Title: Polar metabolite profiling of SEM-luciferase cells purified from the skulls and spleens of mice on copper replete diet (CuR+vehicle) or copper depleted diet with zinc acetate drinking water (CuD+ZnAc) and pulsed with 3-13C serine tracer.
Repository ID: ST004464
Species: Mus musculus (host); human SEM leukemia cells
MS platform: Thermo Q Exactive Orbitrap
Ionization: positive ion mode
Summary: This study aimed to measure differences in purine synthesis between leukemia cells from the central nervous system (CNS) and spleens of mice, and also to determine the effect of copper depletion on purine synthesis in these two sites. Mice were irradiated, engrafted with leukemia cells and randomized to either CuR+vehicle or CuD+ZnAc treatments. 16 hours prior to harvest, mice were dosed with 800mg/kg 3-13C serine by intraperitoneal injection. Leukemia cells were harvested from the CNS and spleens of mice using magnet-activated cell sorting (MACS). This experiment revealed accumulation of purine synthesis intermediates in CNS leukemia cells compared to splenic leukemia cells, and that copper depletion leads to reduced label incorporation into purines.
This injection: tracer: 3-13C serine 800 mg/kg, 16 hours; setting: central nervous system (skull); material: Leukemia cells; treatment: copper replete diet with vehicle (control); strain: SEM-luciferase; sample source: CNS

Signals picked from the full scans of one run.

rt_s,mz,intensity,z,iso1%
7,360.294,1.1e5,-,-
10,103.086,1.9e5,-,-
12,71.938,1.3e6,-,-
15,285.280,2.6e5,-,-
16,127.086,1.0e5,-,-
17,647.469,1.2e5,-,-
20,85.076,9.0e5,-,-
20,98.071,6.1e5,-,-
22,340.866,1.1e5,-,-
22,814.431,1.1e5,-,-
23,89.079,1.0e5,-,-
24,290.874,1.4e5,-,-
29,234.913,3.7e5,-,-
29,309.215,1.0e5,-,-
30,98.071,9.3e5,-,-
30,119.081,1.3e5,-,-
30,449.341,1.1e5,-,-
30,312.264,1.0e5,-,-
34,78.955,3.2e5,-,-
34,440.917,1.8e5,-,-
34,186.196,1.0e5,-,-
35,147.091,1.2e5,-,-
35,411.335,1.1e5,-,-
35,313.273,1.1e5,-,-
35,128.143,1.1e5,-,-
36,168.945,2.6e5,-,-
36,118.122,1.1e5,-,-
36,784.551,1.1e5,-,-
36,234.181,1.0e5,-,-
37,274.902,2.4e5,-,-
37,130.049,1.0e5,-,-
37,135.080,1.0e5,-,-
40,460.243,1.3e5,-,-
41,278.238,2.8e5,-,-
41,160.901,2.7e5,-,-
41,117.065,1.4e5,-,-
41,143.081,1.0e5,-,-
42,270.235,1.1e5,-,-
42,814.431,1.1e5,-,-
44,648.484,1.1e5,-,-
44,702.503,1.0e5,-,-
45,71.939,1.4e6,-,-
47,180.174,1.1e5,-,-
53,85.076,1.4e6,-,-
53,119.081,2.4e5,-,-
53,128.118,1.9e5,-,-
53,99.091,1.4e5,-,-
53,162.091,1.2e5,-,-
53,198.112,1.1e5,-,-
54,98.071,1.3e6,-,-
54,150.102,1.1e5,-,-
55,476.277,1.0e5,-,-
57,73.076,7.6e5,-,-
57,87.055,1.2e5,-,-
57,124.039,1.0e5,-,-
58,364.325,1.1e5,-,-
60,71.939,1.1e6,-,-
60,146.925,1.7e5,-,-
60,372.219,1.0e5,-,-
60,299.150,1.0e5,-,-
60,183.137,1.0e5,-,-
61,504.330,1.9e5,-,-
61,222.146,1.2e5,-,-
61,522.218,1.2e5,-,-
61,278.111,1.1e5,-,-
61,296.247,1.1e5,-,-
61,732.518,1.0e5,-,-
62,196.132,1.0e5,-,-
63,647.482,1.8e5,-,-
63,112.095,1.1e5,-,-
65,71.938,8.6e5,-,-
67,445.309,1.2e5,-,-
68,71.939,1.3e6,-,-
68,112.086,9.2e5,-,-
68,140.081,5.2e5,-,-
68,137.082,5.2e5,-,-
68,136.086,4.8e5,-,-
68,154.097,4.0e5,-,-
68,207.122,2.5e5,-,-
68,113.070,2.5e5,-,-
68,149.081,2.4e5,-,-
68,117.065,2.0e5,-,-
68,110.071,2.0e5,-,-
68,175.097,1.9e5,-,-
68,193.108,1.9e5,-,-
68,168.112,1.8e5,-,-
68,148.086,1.8e5,-,-
68,115.086,1.7e5,-,-
68,517.322,1.7e5,-,-
68,155.092,1.5e5,-,-
68,167.092,1.5e5,-,-
68,143.081,1.4e5,-,-
68,123.091,1.3e5,-,-
68,142.097,1.3e5,-,-
68,159.148,1.2e5,-,-
68,89.115,1.1e5,-,-
68,186.196,1.1e5,-,-
69,73.076,7.9e5,-,-
69,179.092,2.3e5,-,-
69,357.130,2.2e5,-,-
69,127.086,2.0e5,-,-
69,156.076,1.7e5,-,-
69,184.919,1.6e5,-,-
69,170.092,1.4e5,-,-
69,89.071,1.2e5,-,-
69,299.150,1.1e5,-,-
69,284.197,1.1e5,-,-
70,219.054,1.1e5,-,-
71,103.086,5.3e5,-,-
71,87.091,5.1e5,-,-
71,371.143,3.0e5,-,-
72,98.071,1.3e6,-,-
72,97.076,4.1e5,-,-
72,301.129,1.1e5,-,-
74,87.055,1.3e5,-,-
76,126.102,4.6e5,-,-
77,102.091,1.0e5,-,-
81,326.364,2.3e5,-,-
81,267.188,1.2e5,-,-
81,370.149,1.0e5,-,-
82,71.939,1.1e6,-,-
82,71.938,8.8e5,-,-
82,152.106,1.1e5,-,-
82,140.126,1.0e5,-,-
83,386.143,1.1e5,-,-
84,647.481,1.6e5,-,-
85,527.401,1.1e5,-,-
88,435.194,1.8e5,-,-
88,227.172,1.2e5,-,-
88,344.227,1.1e5,-,-
88,150.112,1.0e5,-,-
90,368.406,1.1e5,-,-
90,216.156,1.0e5,-,-
91,71.939,1.1e6,-,-
91,385.158,1.8e5,-,-
91,266.144,1.2e5,-,-
91,120.065,1.2e5,-,-
91,230.135,1.0e5,-,-
92,445.309,1.1e5,-,-
96,137.082,7.5e5,-,-
96,154.097,4.6e5,-,-
96,151.097,4.3e5,-,-
96,163.097,4.1e5,-,-
96,165.113,4.1e5,-,-
96,152.081,3.6e5,-,-
96,166.097,3.3e5,-,-
96,138.066,3.0e5,-,-
96,125.082,3.0e5,-,-
96,149.081,2.8e5,-,-
96,156.076,2.8e5,-,-
96,138.102,2.3e5,-,-
96,126.066,2.1e5,-,-
96,270.308,2.0e5,-,-
96,234.072,1.8e5,-,-
96,658.475,1.4e5,-,-
96,439.356,1.4e5,-,-
96,95.060,1.3e5,-,-
96,214.251,1.3e5,-,-
96,228.155,1.1e5,-,-
97,99.055,1.4e5,-,-
97,312.264,1.2e5,-,-
99,838.528,1.0e6,1,44
99,909.517,8.2e5,1,48
99,577.484,7.1e5,1,47
99,816.542,6.8e5,1,44
99,771.482,4.0e5,-,-
99,907.502,3.3e5,-,-
99,675.642,2.3e5,-,-
99,858.496,2.2e5,1,69
99,247.160,1.9e5,-,-
100,902.546,1.4e6,1,59
100,814.528,9.0e5,1,61
100,840.544,8.3e5,1,51
100,887.535,7.9e5,1,69
100,885.519,5.5e5,1,85
100,884.514,5.3e5,-,-
100,762.497,5.1e5,1,46
100,625.484,4.8e5,1,63
100,385.254,4.8e5,-,-
100,603.500,3.6e5,-,-
100,810.493,3.1e5,-,-
100,749.499,3.0e5,-,-
100,443.279,2.9e5,-,-
100,605.515,2.3e5,-,-
100,862.529,2.3e5,-,-
100,826.528,2.2e5,-,-
100,860.510,1.4e5,-,-
100,196.096,1.2e5,-,-
102,943.395,7.1e5,1,57
102,918.343,5.3e5,-,-
102,880.559,4.4e5,1,72
102,876.529,4.2e5,-,-
102,834.496,3.6e5,1,54
103,930.397,1.1e6,1,62
103,885.338,5.9e5,1,68
103,339.273,2.1e5,-,-
104,824.527,2.5e5,-,-
104,889.545,2.4e5,-,-
105,740.488,1.3e6,1,43
105,862.599,1.1e6,1,57
105,90.064,9.3e5,-,-
105,764.489,8.3e5,1,61
105,794.535,7.0e5,-,-
105,674.253,6.9e5,1,32
105,441.762,5.0e5,-,-
105,332.317,5.0e5,-,-
105,719.311,4.9e5,-,-
105,695.324,4.8e5,-,-
105,882.573,4.6e5,-,-
105,682.329,4.3e5,-,-
105,585.192,4.0e5,-,-
105,654.297,4.0e5,-,-
105,732.306,3.9e5,-,-
105,828.520,3.7e5,-,-
105,919.346,3.6e5,-,-
105,676.268,3.2e5,-,-
105,781.560,2.3e5,-,-
106,84.620,1.3e6,-,-
106,436.316,1.3e6,1,30
106,86.951,1.2e6,-,-
106,84.285,1.2e6,-,-
106,750.509,1.2e6,1,46
106,742.504,1.1e6,1,55
106,89.842,1.0e6,-,-
106,87.175,9.7e5,-,-
106,84.618,9.3e5,-,-
106,86.950,9.2e5,-,-
106,81.394,9.1e5,-,-
106,87.511,9.1e5,-,-
106,84.283,8.6e5,-,-
106,792.522,8.5e5,-,-
106,774.603,7.6e5,-,-
106,90.177,7.3e5,-,-
106,89.840,7.3e5,-,-
106,87.623,6.9e5,-,-
106,87.509,6.8e5,-,-
106,818.606,6.7e5,-,-
106,87.063,6.0e5,-,-
106,87.174,5.7e5,-,-
106,89.953,5.1e5,-,-
106,84.396,5.0e5,-,-
106,90.176,5.0e5,-,-
106,87.287,4.9e5,-,-
106,483.034,4.8e5,-,-
106,771.538,4.7e5,-,-
106,868.622,4.6e5,-,-
106,570.423,4.5e5,-,-
106,820.588,4.1e5,1,78
106,89.618,3.8e5,-,-
106,87.735,3.7e5,-,-
106,878.542,3.6e5,-,-
106,89.952,3.6e5,-,-
106,785.476,3.3e5,-,-
106,506.224,3.3e5,-,-
106,87.285,3.3e5,-,-
106,865.620,3.2e5,-,-
106,87.621,2.9e5,-,-
106,756.157,2.9e5,-,-
106,92.508,2.9e5,-,-
106,720.518,2.7e5,-,-
106,92.732,2.6e5,-,-
106,89.616,2.6e5,-,-
106,798.505,2.3e5,-,-
106,87.733,2.0e5,-,-
107,392.268,8.3e5,-,-
107,792.559,8.1e5,1,68
107,736.541,5.7e5,-,-
107,502.010,4.2e5,-,-
107,691.280,3.7e5,-,-
107,719.432,2.8e5,-,-
107,87.622,2.4e5,-,-
107,692.263,2.0e5,-,-
108,184.072,1.1e6,-,-
108,796.551,9.3e5,1,68
108,299.150,6.4e5,-,-
108,469.948,5.3e5,-,-
108,692.525,5.3e5,-,-
108,464.267,5.3e5,-,-
108,600.433,3.8e5,-,-
108,866.502,3.6e5,-,-
108,822.567,3.3e5,-,-
108,358.278,2.9e5,-,-
108,453.342,2.7e5,-,-
110,690.393,1.4e6,1,42
110,420.309,1.2e6,-,-
110,734.420,1.1e6,-,-
110,704.491,1.1e6,1,49
110,528.377,1.1e6,-,-
110,754.504,1.0e6,-,-
110,778.448,8.1e5,1,49
110,81.392,6.5e5,-,-
110,775.571,6.4e5,-,-
110,822.473,6.0e5,1,66
110,78.174,5.3e5,-,-
110,512.382,4.8e5,-,-
110,357.198,4.6e5,-,-
110,676.513,4.5e5,-,-
110,786.492,4.4e5,-,-
110,87.061,4.3e5,-,-
110,461.332,4.3e5,-,-
110,78.173,4.3e5,-,-
110,864.617,4.1e5,-,-
110,84.395,3.9e5,-,-
110,392.234,3.8e5,-,-
110,819.610,3.8e5,-,-
110,845.627,3.8e5,-,-
110,333.153,3.8e5,-,-
110,209.115,3.8e5,-,-
110,81.505,3.7e5,-,-
110,799.605,3.6e5,-,-
110,778.505,3.5e5,-,-
110,420.247,3.4e5,-,-
110,237.107,2.9e5,-,-
110,81.504,2.9e5,-,-
110,78.285,2.5e5,-,-
110,436.374,2.4e5,-,-
110,684.169,2.3e5,-,-
111,702.530,1.3e6,-,-
111,87.398,1.3e6,-,-
111,463.337,9.5e5,-,-
111,369.219,9.5e5,-,-
111,335.265,8.6e5,-,-
111,87.091,8.0e5,-,-
111,340.232,6.7e5,-,-
111,616.428,6.4e5,-,-
111,380.172,6.4e5,-,-
111,660.454,5.0e5,-,-
111,731.572,4.6e5,-,-
111,644.460,4.5e5,-,-
111,255.116,3.8e5,-,-
111,729.556,3.5e5,-,-
111,472.310,3.5e5,-,-
111,533.353,2.8e5,-,-
112,558.314,1.4e6,1,30
112,572.402,8.6e5,-,-
112,508.933,4.6e5,-,-
112,305.235,4.1e5,-,-
112,300.205,3.6e5,-,-
112,775.608,3.4e5,-,-
113,291.243,1.4e6,-,-
113,675.509,7.7e5,-,-
113,352.143,7.3e5,-,-
114,514.288,1.4e6,1,32
114,870.966,1.0e6,1,46
114,470.266,9.4e5,-,-
114,505.381,7.2e5,-,-
114,484.919,7.0e5,-,-
114,395.270,7.0e5,-,-
114,716.488,6.3e5,-,-
114,844.622,6.3e5,-,-
114,813.650,6.3e5,-,-
114,366.281,6.1e5,-,-
114,735.424,6.1e5,-,-
114,718.504,6.0e5,-,-
114,468.360,5.7e5,-,-
114,603.343,5.2e5,-,-
114,776.547,5.2e5,-,-
114,892.949,5.1e5,-,-
114,328.991,5.0e5,-,-
114,330.250,4.8e5,-,-
114,840.615,4.7e5,-,-
114,716.524,4.7e5,-,-
114,408.346,4.6e5,-,-
114,742.540,4.5e5,-,-
114,764.566,4.2e5,-,-
114,666.392,4.0e5,-,-
114,822.604,3.7e5,-,-
114,258.198,3.4e5,-,-
114,793.524,3.3e5,-,-
115,770.532,9.0e5,-,-
115,482.294,8.4e5,-,-
115,424.340,6.9e5,-,-
115,442.257,6.5e5,-,-
115,426.246,6.1e5,-,-
115,647.370,6.0e5,-,-
115,322.244,5.1e5,-,-
115,384.276,5.1e5,-,-
115,755.508,5.0e5,-,-
115,368.701,4.8e5,-,-
115,368.245,4.5e5,-,-
115,795.539,4.0e5,-,-
115,294.216,3.9e5,-,-
115,277.191,3.5e5,-,-
115,382.275,3.4e5,-,-
115,370.312,3.3e5,-,-
115,415.189,3.3e5,-,-
115,738.916,2.8e5,-,-
115,267.187,2.6e5,-,-
117,336.296,1.3e6,-,-
117,465.256,9.0e5,-,-
117,622.366,6.5e5,-,-
117,672.876,5.9e5,-,-
117,326.994,4.5e5,-,-
117,487.268,4.3e5,-,-
117,312.314,3.9e5,-,-
117,828.484,3.9e5,-,-
117,460.243,3.5e5,-,-
117,353.292,3.4e5,-,-
117,379.276,3.4e5,-,-
117,269.203,3.3e5,-,-
